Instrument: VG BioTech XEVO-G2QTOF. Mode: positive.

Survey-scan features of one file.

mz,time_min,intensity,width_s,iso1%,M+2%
111.006,1.49,1.5e2,7,-,-
692.171,2.89,4.4e1,5,-,-
163.033,2.96,5.8e1,7,-,-
163.039,3.10,8.1e2,4,-,-
163.038,3.43,5.7e2,5,-,-
491.171,5.04,1.5e2,3,-,-
625.156,5.05,5.7e1,3,-,-
607.166,5.06,1.8e2,3,-,-
608.146,5.06,1.0e2,2,-,-
527.210,5.06,6.6e1,4,-,-
527.188,5.07,1.8e2,4,-,-
509.176,5.08,2.2e2,5,-,-
510.190,5.16,5.7e1,12,-,-
511.198,5.32,7.4e2,4,-,-
512.215,5.32,6.8e1,4,-,-
546.219,5.53,8.1e1,4,-,-
510.189,5.53,6.5e1,6,-,-
529.207,5.83,1.1e3,7,28,-
483.192,5.83,7.3e2,6,44,-
1041.365,5.83,4.2e1,7,-,-
511.198,5.84,4.2e2,3,25,-
484.218,5.84,2.2e2,5,-,-
1022.417,5.84,1.9e2,6,-,-
1040.411,5.84,1.5e2,5,-,-
609.176,5.84,6.2e1,3,-,-
483.202,5.85,1.2e3,7,-,-
1137.372,5.85,1.0e3,3,61,20
1138.328,5.85,3.2e2,6,-,-
1021.364,5.85,2.6e2,5,55,30
1021.412,5.86,8.1e1,7,-,-
529.216,5.91,4.4e2,6,-,-
511.207,5.91,2.0e2,4,-,-
563.201,5.98,1.3e2,5,-,-
189.092,6.60,2.2e1,3,-,-
449.200,6.62,1.4e2,2,-,-
493.188,6.62,6.4e2,3,39,10
108.905,11.43,5.2e1,4,-,-
